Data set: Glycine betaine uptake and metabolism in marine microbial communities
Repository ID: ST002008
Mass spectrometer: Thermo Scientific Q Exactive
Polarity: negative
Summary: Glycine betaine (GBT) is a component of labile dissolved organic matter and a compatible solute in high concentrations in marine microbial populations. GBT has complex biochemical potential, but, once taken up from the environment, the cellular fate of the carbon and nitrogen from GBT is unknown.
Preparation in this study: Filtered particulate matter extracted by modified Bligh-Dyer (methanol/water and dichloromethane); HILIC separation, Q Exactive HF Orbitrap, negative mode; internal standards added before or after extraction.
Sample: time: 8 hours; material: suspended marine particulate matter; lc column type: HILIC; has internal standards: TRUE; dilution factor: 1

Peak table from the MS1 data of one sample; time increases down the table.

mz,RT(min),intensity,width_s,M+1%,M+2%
286.912,10.76,3.3e5,9,-,-
155.946,10.76,2.5e5,12,-,-
227.985,10.76,2.0e5,53,-,-
96.984,10.76,1.4e5,17,-,-
77.968,10.76,1.2e5,16,-,-
116.933,10.78,1.4e5,32,-,-
60.957,10.79,2.3e5,11,-,-
164.035,10.79,1.3e5,21,-,-
74.023,10.79,1.2e5,9,-,-
148.050,10.81,1.8e5,6,-,-
95.024,10.82,2.0e5,20,-,-
166.957,10.82,1.1e5,13,-,-
89.023,10.84,2.2e5,53,-,-
210.059,10.84,1.9e5,91,-,-
161.045,10.84,1.7e5,42,-,-
195.051,10.84,1.7e5,16,-,-
157.015,10.86,4.9e5,268,-,-
68.013,10.86,3.9e5,19,-,-
133.051,10.86,3.7e5,8,-,-
122.035,10.86,3.1e5,15,-,-
124.051,10.86,2.4e5,14,-,-
107.024,10.86,2.3e5,14,-,-
138.066,10.86,2.0e5,5,-,-
187.061,10.86,1.8e5,6,-,-
177.077,10.86,1.7e5,18,-,-
172.062,10.86,1.5e5,13,-,-
188.954,10.86,1.3e5,12,-,-
96.008,10.86,1.1e5,7,-,-
87.008,10.87,2.2e5,25,-,-
195.905,10.87,1.0e5,11,-,-
61.003,10.89,5.7e5,8,-,-
194.905,10.89,5.0e5,27,-,-
118.040,10.90,5.8e5,5,-,-
171.067,10.90,5.7e5,6,-,-
131.035,10.90,5.7e5,7,-,-
130.040,10.90,5.4e5,6,-,-
121.051,10.90,5.3e5,15,-,-
120.056,10.90,4.5e5,11,-,-
105.045,10.90,4.3e5,6,-,-
201.077,10.90,4.1e5,11,-,-
157.051,10.90,4.1e5,11,-,-
186.078,10.90,3.8e5,8,-,-
134.035,10.90,3.3e5,20,-,-
198.078,10.90,3.1e5,9,-,-
112.984,10.90,2.9e5,11,-,-
150.066,10.90,2.8e5,18,-,-
175.061,10.90,2.6e5,17,-,-
189.077,10.90,2.4e5,11,-,-
147.067,10.90,2.1e5,19,-,-
149.046,10.90,2.1e5,11,-,-
150.937,10.90,1.9e5,20,-,-
162.066,10.90,1.9e5,14,-,-
173.046,10.90,1.8e5,13,-,-
144.056,10.90,1.8e5,6,-,-
91.029,10.92,6.0e5,12,-,-
92.024,10.92,4.2e5,4,-,-
148.051,10.92,4.1e5,9,-,-
136.051,10.92,3.4e5,11,-,-
163.062,10.92,3.3e5,12,-,-
71.013,10.92,2.0e5,40,-,-
99.019,10.92,1.5e5,14,-,-
137.035,10.92,1.4e5,8,-,-
125.035,10.92,9.1e4,4,-,-
217.030,10.94,2.4e5,27,-,-
203.092,10.94,2.0e5,11,-,-
134.894,10.94,1.3e5,17,-,-
110.035,10.95,2.0e5,19,-,-
113.023,10.95,1.8e5,20,-,-
348.870,10.95,1.5e5,8,-,-
141.000,10.95,1.2e5,12,-,-
215.032,10.97,5.0e5,24,-,-
114.935,10.99,2.0e5,15,-,-
133.051,11.02,1.7e5,8,-,-
143.071,11.02,9.3e4,6,-,-
174.077,11.03,4.0e5,10,-,-
118.050,11.03,2.7e5,12,-,-
271.004,11.03,2.4e5,9,-,-
304.071,11.03,1.4e5,6,-,-
147.029,11.03,1.3e5,9,-,-
146.024,11.03,1.0e5,16,-,-
214.081,11.05,2.0e5,35,-,-
126.002,11.07,3.4e5,14,-,-
269.964,11.07,1.4e5,12,-,-
92.049,11.07,1.2e5,36,-,-
214.080,11.08,2.1e5,10,-,-
125.010,11.08,1.9e5,11,-,-
165.040,11.08,1.9e5,13,-,-
79.956,11.10,2.4e5,11,-,-
345.131,11.10,1.6e5,12,-,-
257.939,11.10,1.5e5,8,-,-
163.999,11.10,1.3e5,11,-,-
60.975,11.13,1.4e5,12,-,-
273.121,11.16,1.0e5,12,-,-
254.698,11.16,9.4e4,10,-,-
171.138,11.18,1.6e5,8,-,-
404.559,11.18,1.3e5,6,-,-
84.008,11.19,2.0e5,133,-,-
61.010,11.21,1.6e5,7,-,-
141.001,11.22,9.2e4,6,-,-
188.939,11.24,2.5e5,41,-,-
60.973,11.24,1.4e5,12,-,-
138.019,11.24,1.2e5,18,-,-
129.055,11.24,1.2e5,17,-,-
65.013,11.27,3.4e5,7,-,-
173.082,11.27,1.8e5,8,-,-
99.019,11.27,1.5e5,28,-,-
172.062,11.27,1.1e5,7,-,-
199.170,11.27,8.3e4,12,-,-
312.130,11.29,2.3e5,13,-,-
124.051,11.29,2.1e5,20,-,-
88.039,11.30,3.4e5,10,-,-
227.981,11.30,2.1e5,50,-,-
130.040,11.32,5.9e5,6,-,-
118.040,11.32,5.7e5,8,-,-
105.045,11.32,5.1e5,7,-,-
121.051,11.32,5.0e5,7,-,-
131.035,11.32,4.6e5,4,-,-
157.051,11.32,3.8e5,11,-,-
133.051,11.32,3.6e5,10,-,-
162.067,11.32,2.3e5,13,-,-
144.056,11.32,1.9e5,27,-,-
188.954,11.32,1.5e5,8,-,-
146.024,11.32,1.3e5,19,-,-
145.051,11.33,5.7e5,7,-,-
120.056,11.33,4.7e5,7,-,-
91.058,11.33,3.9e5,14,-,-
123.055,11.33,3.3e5,5,-,-
107.024,11.33,2.1e5,12,-,-
404.559,11.33,1.9e5,21,-,-
68.013,11.35,4.5e5,12,-,-
81.045,11.35,2.7e5,22,-,-
122.035,11.35,2.4e5,12,-,-
195.051,11.35,2.3e5,16,-,-
72.992,11.35,1.4e5,15,-,-
137.035,11.35,1.2e5,20,-,-
147.029,11.36,1.4e5,9,-,-
102.055,11.36,9.8e4,10,-,-
222.915,11.38,5.2e5,38,-,-
60.974,11.38,1.6e5,6,-,-
154.061,11.39,3.6e5,21,-,-
175.061,11.39,2.7e5,21,-,-
61.005,11.39,2.5e5,21,-,-
115.039,11.39,2.3e5,47,-,-
146.071,11.39,2.1e5,9,-,-
243.099,11.39,1.7e5,16,-,-
164.034,11.39,9.3e4,7,-,-
177.041,11.41,1.9e5,20,-,-
294.904,11.41,1.4e5,21,-,-
191.056,11.41,1.4e5,20,-,-
61.027,11.42,3.0e5,13,-,-
187.061,11.42,2.3e5,18,-,-
93.008,11.42,1.2e5,13,-,-
293.176,11.44,8.2e4,7,-,-
328.879,11.45,2.0e5,32,-,-
227.984,11.45,1.7e5,10,-,-
199.170,11.45,1.1e5,13,-,-
228.932,11.47,3.3e5,35,-,-
90.009,11.47,2.2e5,21,-,-
166.957,11.47,1.6e5,41,-,-
180.957,11.49,4.5e5,32,-,-
147.067,11.49,2.2e5,24,-,-
256.911,11.49,1.2e5,6,-,-
247.912,11.49,1.1e5,20,-,-
194.905,11.50,1.6e5,6,-,-
171.138,11.50,1.5e5,19,-,-
85.028,11.50,1.3e5,10,-,-
196.935,11.50,1.2e5,26,-,-
346.872,11.50,1.1e5,25,-,-
171.067,11.52,5.1e5,10,-,-
131.035,11.52,5.1e5,14,-,-
163.062,11.52,4.4e5,13,-,-
159.066,11.52,3.5e5,20,-,-
150.066,11.52,3.3e5,19,-,-
246.930,11.52,2.8e5,29,-,-
177.077,11.52,2.1e5,18,-,-
173.046,11.52,2.0e5,12,-,-
149.046,11.52,1.9e5,6,-,-
216.089,11.52,1.6e5,10,-,-
322.863,11.52,1.1e5,6,-,-
136.051,11.53,4.1e5,13,-,-
162.959,11.53,3.9e5,39,-,-
61.003,11.53,2.2e5,5,-,-
92.024,11.55,4.8e5,7,-,-
122.966,11.55,2.4e5,39,-,-
61.005,11.55,2.2e5,21,-,-
173.082,11.55,1.8e5,12,-,-
198.078,11.55,1.7e5,18,-,-
116.933,11.55,1.4e5,15,-,-
78.918,11.55,1.1e5,7,-,-
262.908,11.56,2.9e5,43,-,-
129.055,11.58,1.1e5,10,-,-
114.019,11.58,9.3e4,14,-,-
140.965,11.60,2.8e5,58,-,-
227.982,11.60,2.0e5,26,-,-
256.890,11.60,2.0e5,43,-,-
312.902,11.60,1.3e5,32,-,-
61.027,11.61,2.6e5,17,-,-
203.092,11.61,2.5e5,17,-,-
280.906,11.61,2.1e5,31,-,-
96.008,11.61,1.2e5,33,-,-
